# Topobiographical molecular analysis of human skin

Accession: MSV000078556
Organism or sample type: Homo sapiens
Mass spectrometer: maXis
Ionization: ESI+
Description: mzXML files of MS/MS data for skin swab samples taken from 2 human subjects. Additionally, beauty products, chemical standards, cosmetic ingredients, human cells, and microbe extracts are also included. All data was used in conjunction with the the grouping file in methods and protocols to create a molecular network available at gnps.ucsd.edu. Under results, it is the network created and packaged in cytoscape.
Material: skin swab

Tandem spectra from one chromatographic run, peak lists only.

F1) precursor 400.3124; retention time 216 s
<mz_array>95.084 101.066 107.048 109.103 124.053 125.105 130.077 145.050 146.107 151.109 155.107 161.131 162.026 163.074 193.158 197.154 221.150 222.166 227.130 239.167 256.993 258.062 297.050 302.119 311.174 315.133 323.182 324.186 326.988 341.197 367.201 379.118 380.224 383.151 383.202 397.249</mz_array>
<intensity_array>0.84 0.59 0.84 0.51 0.51 0.57 0.51 0.73 0.49 0.49 0.61 0.51 0.51 0.51 0.65 0.69 0.59 0.51 0.51 0.94 0.53 0.57 0.51 0.53 0.61 0.92 0.63 0.88 0.55 1.00 0.69 0.51 0.53 0.76 0.55 0.57</intensity_array>

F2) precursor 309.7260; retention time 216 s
<mz_array>95.087 99.080 116.016 144.011 144.102 147.118 158.104 162.021 179.049 180.057 207.143 212.169 221.174 222.180 229.162 241.141 244.153 246.155 249.139 258.178 272.180 275.203 277.114 283.189 290.208 291.196 293.180 300.688 301.180 301.692 302.194 302.697 308.223</mz_array>
<intensity_array>0.05 0.06 0.14 0.13 0.12 0.05 0.06 0.46 0.24 0.07 0.05 0.09 1.00 0.07 0.08 0.07 0.07 0.05 0.05 0.23 0.05 0.07 0.05 0.07 0.11 0.06 0.21 0.13 0.20 0.34 0.09 0.07 0.15</intensity_array>

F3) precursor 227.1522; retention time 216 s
<mz_array>93.070 95.089 96.094 97.067 99.047 105.071 107.087 121.067 121.101 123.080 133.105 135.115 145.102 149.060 149.136 153.093 153.126 155.087 163.111 164.113 166.062 167.078 170.150 173.099 177.061 179.087 181.123 182.128 183.111 184.964 197.078 207.128 209.117 209.157 210.118 219.014</mz_array>
<intensity_array>0.10 0.11 0.10 0.10 0.10 0.10 0.10 0.11 0.10 0.21 0.10 0.54 0.23 0.38 0.10 0.12 0.16 0.10 0.88 0.27 0.11 0.11 0.10 0.14 0.11 0.10 0.59 0.14 0.10 0.11 0.11 0.11 1.00 0.18 0.14 0.11</intensity_array>

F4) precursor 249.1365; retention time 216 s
<mz_array>101.092 105.036 109.101 121.108 125.109 127.007 163.078 167.040 167.078 173.062 175.078 185.124 189.127 204.152 205.090 221.055 221.117 229.166 236.146 238.189 247.126</mz_array>
<intensity_array>0.68 0.71 0.46 0.54 1.00 0.73 0.54 0.68 0.49 0.59 0.54 0.44 0.46 0.68 0.49 0.59 0.46 0.51 0.54 0.68 0.51</intensity_array>

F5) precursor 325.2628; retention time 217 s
<mz_array>86.095 91.054 95.089 107.040 109.059 122.096 125.091 125.111 134.096 135.078 145.090 153.100 154.007 154.083 160.028 173.036 181.118 183.102 186.118 195.038 217.097 233.164 234.169 267.157 271.172 274.166 285.275 287.048 289.182 291.159 291.193 301.121 307.193 309.201 320.976 323.188</mz_array>
<intensity_array>0.03 0.31 0.03 0.03 0.04 0.04 0.04 0.04 0.04 0.04 0.05 0.04 0.04 0.04 0.04 0.04 0.04 0.04 0.04 0.04 0.04 1.00 0.28 0.05 0.04 0.04 0.09 0.04 0.04 0.04 0.06 0.04 0.04 0.04 0.04 0.05</intensity_array>

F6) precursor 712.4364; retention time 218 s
<mz_array>104.106 113.063 121.064 122.077 125.000 136.083 144.095 145.111 160.043 161.131 179.111 181.112 184.073 185.078 195.060 243.052 286.189 310.697 317.183 318.193 343.127 348.205 351.198 365.132 365.195 368.654 368.726 371.902 394.993 395.203 399.070 475.287 503.923 576.344 581.933 637.863</mz_array>
<intensity_array>1.00 0.15 0.28 0.19 0.37 0.15 0.18 0.15 0.16 0.16 0.15 0.16 0.95 0.25 0.18 0.16 0.16 0.16 0.16 0.16 0.17 0.16 0.15 0.20 0.26 0.16 0.16 0.15 0.15 0.18 0.21 0.22 0.16 0.16 0.15 0.16</intensity_array>

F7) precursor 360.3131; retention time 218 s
<mz_array>91.057 102.090 104.107 105.032 106.037 110.068 121.104 123.080 123.122 124.999 125.097 143.108 151.077 153.100 161.131 163.074 163.150 164.017 164.077 181.156 189.119 200.087 217.112 221.055 239.162 258.114 259.114 259.161 262.118 268.158 271.039 276.152 283.189 284.192 286.977 344.194</mz_array>
<intensity_array>0.07 0.08 0.08 0.47 0.14 0.07 0.11 0.08 0.07 0.11 0.07 0.07 0.07 0.07 0.07 1.00 0.07 0.10 0.24 0.14 0.07 0.07 0.07 0.07 0.14 0.11 0.11 0.07 0.07 0.07 0.07 0.07 0.49 0.08 0.07 0.09</intensity_array>

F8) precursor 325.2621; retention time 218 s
<mz_array>89.087 91.053 97.061 104.013 105.031 107.050 140.148 143.104 144.083 147.062 161.108 166.126 169.104 177.023 183.100 184.159 197.992 205.158 209.158 219.158 221.114 221.151 223.129 233.164 234.119 234.167 246.118 252.155 285.278 289.176 289.219 291.196 307.197 308.218 309.276 316.164</mz_array>
<intensity_array>0.13 0.25 0.15 0.13 0.13 0.15 0.16 0.14 0.14 0.13 0.13 0.13 0.16 0.13 0.13 0.15 0.13 0.14 0.15 0.15 0.16 0.13 0.14 1.00 0.13 0.13 0.15 0.15 0.38 0.15 0.13 0.13 0.13 0.13 0.19 0.13</intensity_array>

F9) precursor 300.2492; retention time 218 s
<mz_array>106.069 113.023 130.052 139.080 139.111 140.116 141.068 144.111 154.090 155.064 155.110 157.121 159.136 167.129 181.158 184.153 207.094 209.061 225.058 233.110 234.993 241.143 242.092 242.144 243.157 244.176 245.084 251.096 252.160 280.170 281.170 283.010 284.215 285.067 288.180 298.143</mz_array>
<intensity_array>0.08 0.06 0.07 0.07 0.27 0.07 0.06 0.06 0.07 0.06 0.07 0.08 0.07 0.07 0.09 0.08 0.07 0.07 0.07 0.08 0.06 1.00 0.07 0.17 0.16 0.06 0.08 0.07 0.07 0.07 0.06 0.06 0.07 0.08 0.07 0.09</intensity_array>

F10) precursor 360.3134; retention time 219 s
<mz_array>104.106 105.033 105.066 106.035 107.047 143.109 155.107 162.023 163.075 163.146 164.078 167.143 179.044 181.044 181.155 184.076 184.157 185.159 209.149 221.117 227.063 231.171 258.110 259.112 268.165 270.152 273.193 279.711 283.188 289.177 291.204 320.217 325.121 342.168 344.220 346.168</mz_array>
<intensity_array>0.08 0.29 0.04 0.05 0.05 0.06 0.05 0.09 1.00 0.07 0.12 0.09 0.05 0.04 0.03 0.10 0.04 0.05 0.05 0.04 0.04 0.04 0.09 0.05 0.03 0.04 0.04 0.04 0.16 0.06 0.03 0.03 0.04 0.04 0.05 0.08</intensity_array>

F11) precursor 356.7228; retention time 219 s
<mz_array>97.098 99.083 104.107 105.034 116.017 124.999 125.151 139.077 147.045 162.022 163.076 173.049 179.048 181.029 184.071 196.041 202.094 250.161 251.093 258.106 268.164 277.091 291.097 291.199 305.167 305.671 320.224 323.120 348.174 348.685 354.162 355.202</mz_array>
<intensity_array>0.12 0.10 0.54 0.26 0.26 0.17 0.11 0.11 0.10 0.36 0.92 0.11 0.15 0.11 1.00 0.11 0.10 0.14 0.11 0.16 0.65 0.11 0.10 0.10 0.10 0.12 0.14 0.10 0.24 0.11 0.18 0.16</intensity_array>

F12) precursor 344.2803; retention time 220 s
<mz_array>105.033 106.036 118.062 119.086 121.103 123.012 126.110 145.052 155.106 162.019 163.027 163.075 164.079 168.077 181.048 190.096 205.123 209.061 210.097 211.171 223.132 239.134 257.095 271.221 272.195 275.196 277.134 285.171 290.182 291.201 301.138 307.188 309.203 310.168 326.089 327.175</mz_array>
<intensity_array>0.61 0.08 0.06 0.06 0.06 0.06 0.06 0.07 0.06 0.06 0.06 1.00 0.30 0.07 0.06 0.06 0.10 0.06 0.06 0.06 0.06 0.06 0.06 0.06 0.06 0.08 0.08 0.11 0.08 0.07 0.06 0.07 0.10 0.07 0.07 0.07</intensity_array>

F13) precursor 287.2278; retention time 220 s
<mz_array>101.070 102.078 110.075 123.117 128.118 129.064 130.050 139.112 141.093 141.130 144.078 147.076 148.078 155.103 157.176 158.154 160.030 179.072 193.104 201.186 221.105 233.098 238.106 241.187 247.084 251.128 253.167 257.201 261.115 267.193 269.186 271.174 274.042 280.148 281.127 285.158</mz_array>
<intensity_array>0.07 0.04 0.05 0.30 0.04 0.35 1.00 0.12 0.08 0.12 0.05 0.83 0.08 0.08 0.05 0.09 0.05 0.05 0.05 0.07 0.05 0.05 0.05 0.06 0.08 0.07 0.07 0.05 0.05 0.05 0.06 0.06 0.05 0.05 0.05 0.07</intensity_array>

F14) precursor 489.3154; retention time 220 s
<mz_array>119.084 121.101 123.120 131.089 137.094 170.994 179.049 183.110 195.041 196.075 197.034 199.152 212.178 260.091 275.199 293.208 294.216 298.117 311.220 312.223 314.135 316.136 319.140 319.219 328.139 357.149 373.171 384.218 386.233 415.144 455.254 471.238 471.256 472.235 473.263 487.245</mz_array>
<intensity_array>0.29 0.20 0.18 0.18 0.26 0.19 0.19 0.19 0.39 0.18 0.19 0.18 0.23 0.18 0.22 1.00 0.22 0.19 0.61 0.36 0.21 0.19 0.19 0.18 0.19 0.29 0.33 0.19 0.22 0.19 0.43 0.19 0.22 0.27 0.64 0.25</intensity_array>

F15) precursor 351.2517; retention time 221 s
<mz_array>105.032 105.068 123.065 131.085 141.991 145.073 147.121 151.021 159.159 162.018 169.104 171.096 171.114 177.082 189.096 195.100 205.122 211.087 213.053 241.088 246.053 249.040 250.133 255.097 257.184 263.097 265.117 272.092 275.092 289.204 292.133 297.189 299.206 331.186 333.195 349.201</mz_array>
<intensity_array>0.21 0.22 0.24 0.17 0.16 0.18 0.18 0.18 0.16 0.19 0.24 0.17 0.20 0.16 0.23 0.22 0.17 0.21 0.18 0.18 0.17 0.17 0.18 0.21 0.28 0.18 0.18 0.21 0.21 0.17 0.17 0.20 0.17 0.31 0.18 1.00</intensity_array>

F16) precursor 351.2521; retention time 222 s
<mz_array>113.972 125.091 126.904 127.081 147.127 151.097 157.089 170.031 173.088 183.101 193.049 197.140 201.087 214.122 221.108 239.172 245.133 250.114 259.088 263.094 263.136 268.117 275.165 279.193 280.041 286.106 297.088 305.189 309.182 313.177 315.196 332.222 337.150 341.758 349.201 349.654</mz_array>
<intensity_array>0.19 0.22 0.22 0.19 0.19 0.18 0.18 0.19 0.22 0.22 0.18 0.23 0.20 0.18 0.18 0.23 0.24 0.21 0.23 0.22 0.19 0.23 0.18 0.21 0.19 0.19 0.22 0.21 0.20 0.20 0.68 0.33 0.20 0.27 1.00 0.19</intensity_array>

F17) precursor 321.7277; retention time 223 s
<mz_array>93.066 116.016 121.102 122.026 130.047 144.015 145.101 157.045 159.126 162.020 163.131 183.130 189.023 191.109 198.138 204.101 219.070 224.169 233.172 234.171 237.085 245.080 260.149 262.166 270.176 272.186 279.137 285.197 298.687 305.180 312.003 312.188 313.134 313.187 313.686 320.151</mz_array>
<intensity_array>0.14 0.19 0.11 0.13 0.08 0.14 0.09 0.09 0.08 0.21 0.09 0.10 0.09 0.08 0.09 0.10 0.09 0.14 1.00 0.09 0.08 0.11 0.11 0.09 0.31 0.12 0.09 0.09 0.09 0.10 0.09 0.10 0.09 0.13 0.15 0.12</intensity_array>

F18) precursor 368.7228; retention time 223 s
<mz_array>103.052 104.106 122.064 133.099 145.098 150.096 156.079 162.097 165.128 171.101 184.071 207.094 211.144 258.111 263.007 268.168 270.132 271.166 280.166 281.083 282.121 296.116 312.128 313.136 331.195 341.127 349.201 358.186 359.686 360.092 360.666 362.178 366.138 366.192 366.274 367.209</mz_array>
<intensity_array>0.18 0.52 0.19 0.26 0.21 0.19 0.18 0.18 0.16 0.17 1.00 0.19 0.18 0.46 0.16 0.18 0.17 0.38 0.64 0.16 0.21 0.18 0.22 0.17 0.20 0.17 0.21 0.17 0.19 0.21 0.17 0.18 0.90 0.20 0.19 0.68</intensity_array>

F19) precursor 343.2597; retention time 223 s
<mz_array>95.047 102.050 105.034 117.070 119.090 121.066 127.077 129.066 130.048 143.092 147.073 152.076 153.090 155.103 163.075 169.153 172.062 179.101 179.146 185.116 194.152 211.172 214.184 217.106 220.131 238.183 243.058 254.152 275.203 293.209 307.144 309.200 311.221 326.188 327.182 329.180</mz_array>
<intensity_array>0.07 0.08 0.66 0.18 0.07 0.08 0.11 0.20 0.26 0.08 0.12 0.08 0.08 0.08 1.00 0.10 0.08 0.07 0.14 0.08 0.07 0.20 0.11 0.08 0.09 0.08 0.07 0.08 0.09 0.15 0.08 0.14 0.10 0.09 0.23 0.11</intensity_array>

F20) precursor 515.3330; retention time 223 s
<mz_array>119.078 129.070 147.084 155.069 156.095 173.086 175.050 185.133 209.136 215.129 219.080 219.132 233.168 263.105 265.179 271.127 281.113 286.132 301.216 319.223 320.233 321.208 323.178 362.170 391.151 415.231 435.180 436.252 443.310 471.218 480.233 497.212 497.271 498.230 499.191 513.260</mz_array>
<intensity_array>0.23 0.26 0.15 0.24 0.16 0.21 0.17 0.18 0.16 0.22 0.20 0.15 0.17 0.16 0.24 0.16 0.37 0.15 0.30 0.72 0.53 0.20 0.16 0.16 0.21 0.27 0.17 0.23 0.24 0.25 0.37 1.00 0.34 0.26 0.21 0.36</intensity_array>

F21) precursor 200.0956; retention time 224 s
<mz_array>91.054 92.057 105.027 109.103 111.042 119.055 119.084 125.005 129.061 137.091 139.007 139.110 144.133 150.033 155.016 155.982 156.018 156.069 157.013 157.034 157.997 158.040 159.945 170.049 170.080 173.114 176.046 181.084 181.122 197.042 198.148</mz_array>
<intensity_array>0.28 0.05 0.03 0.02 0.04 0.03 0.03 0.03 0.02 0.03 0.03 0.03 0.03 0.03 1.00 0.03 0.11 0.03 0.02 0.04 0.04 0.03 0.03 0.03 0.04 0.04 0.03 0.02 0.03 0.04 0.03</intensity_array>

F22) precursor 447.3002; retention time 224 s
<mz_array>107.085 109.101 117.070 123.081 129.055 133.064 133.101 135.080 139.151 151.111 162.023 165.126 169.119 179.047 213.163 215.178 231.174 232.184 249.185 250.188 251.199 267.195 268.197 269.208 342.208 343.212 344.209 352.195 353.196 411.204 412.213 427.223 428.211 429.215 444.288 445.236</mz_array>
<intensity_array>0.04 0.03 0.03 0.02 0.02 0.03 0.06 0.04 0.02 0.13 0.08 0.04 0.02 0.13 0.03 0.03 0.04 0.02 0.53 0.10 0.06 0.85 0.24 0.03 0.08 0.02 0.03 0.04 0.03 0.02 0.03 0.03 0.15 0.05 0.02 1.00</intensity_array>

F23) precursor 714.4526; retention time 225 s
<mz_array>95.082 98.985 104.108 105.034 111.084 125.000 153.090 157.101 167.106 173.135 174.099 184.073 192.108 193.085 199.070 212.134 227.171 242.123 273.225 280.127 304.172 352.724 356.198 378.224 392.725 419.245 439.263 463.888 475.777 541.833 551.820 555.946 609.709 630.388 696.065 696.361</mz_array>
<intensity_array>0.11 0.15 0.53 0.13 0.12 0.33 0.17 0.11 0.12 0.11 0.11 1.00 0.12 0.12 0.12 0.11 0.11 0.13 0.11 0.12 0.12 0.13 0.14 0.11 0.12 0.14 0.11 0.14 0.13 0.11 0.12 0.11 0.14 0.11 0.11 0.13</intensity_array>

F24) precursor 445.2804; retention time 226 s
<mz_array>93.068 105.069 107.084 117.067 123.116 133.101 151.110 162.021 165.125 167.070 169.119 179.050 203.169 231.096 231.175 233.081 249.184 250.188 267.195 268.197 269.211 273.137 324.200 336.701 342.211 352.196 353.195 391.243 395.124 409.227 411.204 411.267 427.230 428.210 429.219 430.207</mz_array>
<intensity_array>0.03 0.04 0.03 0.03 0.03 0.06 0.18 0.07 0.05 0.03 0.04 0.07 0.03 0.03 0.11 0.03 0.61 0.20 1.00 0.25 0.07 0.03 0.03 0.03 0.07 0.06 0.05 0.03 0.04 0.03 0.04 0.03 0.07 0.21 0.04 0.03</intensity_array>

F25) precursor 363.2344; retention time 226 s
<mz_array>97.069 105.029 105.062 106.036 111.080 116.016 121.064 123.083 127.114 139.116 145.016 146.073 149.132 162.021 163.023 163.075 164.020 164.078 165.085 167.143 168.146 171.106 186.164 243.098 260.170 270.148 271.159 272.125 286.098 327.177 328.156 345.185 346.166 347.165 355.920 361.185</mz_array>
<intensity_array>0.06 0.12 0.05 0.06 0.05 0.09 0.05 0.07 0.05 0.07 0.06 0.05 0.08 0.49 0.07 0.18 0.06 0.18 0.16 1.00 0.26 0.05 0.06 0.09 0.12 0.21 0.05 0.09 0.06 0.08 0.16 0.06 0.34 0.07 0.05 0.06</intensity_array>

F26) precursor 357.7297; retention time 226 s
<mz_array>104.108 105.032 116.013 123.082 137.096 137.819 149.095 162.022 163.074 164.082 179.047 184.073 186.012 252.108 255.194 263.133 268.159 269.171 270.083 275.095 306.178 321.200 323.196 327.121 343.155 344.161 348.688 349.182 349.682 350.177 355.300 356.163</mz_array>
<intensity_array>0.12 0.22 0.05 0.03 0.03 0.04 0.03 0.07 1.00 0.04 0.09 0.12 0.05 0.03 0.03 0.04 0.04 0.28 0.03 0.03 0.05 0.05 0.05 0.05 0.13 0.05 0.06 0.15 0.07 0.05 0.03 0.05</intensity_array>

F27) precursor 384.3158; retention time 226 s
<mz_array>100.115 105.064 106.071 106.090 109.063 121.103 123.081 125.096 131.065 151.040 155.087 155.111 163.149 167.076 179.085 183.098 198.101 204.055 208.071 210.109 223.173 258.151 273.143 282.084 301.211 307.189 332.084 341.144 361.092 362.056 367.170 370.232 375.241 382.170 382.206 382.258</mz_array>
<intensity_array>0.60 0.50 0.38 0.50 0.42 0.40 0.42 0.52 0.48 0.50 0.46 0.44 0.42 0.44 0.48 0.62 0.44 0.48 0.46 0.40 1.00 0.46 0.44 0.44 0.42 0.40 0.50 0.46 0.40 0.87 0.40 0.62 0.44 0.42 0.40 0.48</intensity_array>

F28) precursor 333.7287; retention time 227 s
<mz_array>95.089 105.034 105.068 130.049 137.129 143.037 144.043 147.113 149.059 150.062 151.064 181.102 189.124 215.121 221.031 223.117 232.179 242.098 245.169 250.101 251.090 255.100 256.019 271.084 287.048 289.128 296.192 297.190 315.121 316.125 324.684 325.182 332.182</mz_array>
<intensity_array>0.03 0.09 0.03 0.04 0.03 0.04 0.04 0.06 1.00 0.19 0.04 0.03 0.04 0.03 0.03 0.03 0.04 0.04 0.04 0.04 0.04 0.04 0.04 0.04 0.04 0.04 0.06 0.08 0.13 0.08 0.04 0.04 0.04</intensity_array>

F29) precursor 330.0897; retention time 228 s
<mz_array>105.034 106.036 111.984 112.994 116.050 122.050 123.116 127.074 132.086 138.995 141.011 142.017 144.044 145.044 145.094 149.059 150.063 167.143 187.019 197.142 209.117 211.136 212.125 220.089 225.192 253.126 255.025 258.142 273.032 274.035 284.051 285.052 293.175 295.191 308.176 328.248</mz_array>
<intensity_array>0.34 0.07 0.21 0.05 0.10 0.05 0.07 0.05 0.05 0.05 0.20 0.05 1.00 0.09 0.05 0.96 0.11 0.06 0.09 0.05 0.26 0.05 0.06 0.06 0.05 0.06 0.07 0.05 0.32 0.09 0.23 0.13 0.05 0.18 0.05 0.05</intensity_array>

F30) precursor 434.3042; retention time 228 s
<mz_array>99.045 104.983 105.070 117.070 135.074 135.121 138.027 147.125 149.058 151.112 163.110 179.148 207.099 210.152 239.193 251.228 253.215 259.202 277.216 278.219 293.206 295.226 296.230 304.120 309.186 310.188 311.195 313.238 314.240 327.178 365.135 381.245 388.254 413.214 416.246 432.238</mz_array>
<intensity_array>0.11 0.10 0.14 0.09 0.10 0.12 0.16 0.10 0.09 0.11 0.10 0.15 0.12 0.10 0.11 0.14 0.14 0.13 0.54 0.23 0.16 0.59 0.11 0.13 0.25 0.15 0.15 1.00 0.24 0.10 0.13 0.15 0.13 0.10 0.12 0.31</intensity_array>
